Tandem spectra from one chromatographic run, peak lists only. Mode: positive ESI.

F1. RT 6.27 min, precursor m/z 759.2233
184.074,10000
125.000,546
756.127,302
86.098,301

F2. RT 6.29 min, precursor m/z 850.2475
850.248,10000
355.069,4302
371.101,3511
445.120,2258
429.086,2061
815.220,1699
341.021,1058
503.108,961
281.053,953
267.000,673
665.556,550
297.082,481
665.530,417
223.063,406
651.559,375
184.072,326
359.020,278
792.604,276

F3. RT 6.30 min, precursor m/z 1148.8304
758.564,10000
759.558,6377
1148.828,4067
780.537,3970
784.575,2761
808.574,2681
747.568,2444
746.557,2158
721.556,1924
781.540,1746
184.072,1644
623.504,1498
809.588,1342
785.586,1339
625.518,1102
764.534,1066
760.563,1013
720.574,986

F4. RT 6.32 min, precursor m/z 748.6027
184.073,10000
361.274,5714
388.261,3257
607.507,2869
185.076,2729
563.538,1345
186.077,1112
484.279,517
387.290,407
746.167,386

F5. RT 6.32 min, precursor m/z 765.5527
624.504,10000
623.501,1135

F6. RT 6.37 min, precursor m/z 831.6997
184.072,10000
772.493,8276
648.500,7367
734.607,1889
773.594,1765
814.576,1514
555.525,1473
647.509,863
537.512,815
313.274,734
771.502,715
146.984,659
771.476,637
626.515,621
773.554,524
634.619,475
537.534,437

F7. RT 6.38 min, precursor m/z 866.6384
808.580,10000
866.626,2380
184.073,1056
681.575,476

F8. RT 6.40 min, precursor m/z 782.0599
184.073,10000
598.486,3168
722.465,1734
722.487,1646
185.080,1457
601.571,1126
732.587,932
779.019,854
721.481,822
724.530,618
576.494,551
309.303,538
196.789,429
736.460,415
735.415,415
146.981,325

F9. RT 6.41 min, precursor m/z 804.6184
746.566,10000
804.616,1865
184.073,1432

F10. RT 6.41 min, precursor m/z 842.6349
784.582,10000
842.631,1788
184.073,1212

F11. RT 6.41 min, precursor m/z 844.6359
786.586,10000
844.642,2362
785.579,1373
184.073,1198

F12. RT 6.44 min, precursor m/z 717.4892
576.505,10000
575.501,1340
184.073,485

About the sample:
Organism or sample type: Mus musculus
Genotype: db/m control
Material: Sciatic Nerve
Method: positive ion mode
Health: control
Study: Metabolomics Workbench ST000667 - GNPS - Diabetic Microvascular Plasma/Tissue Comparison
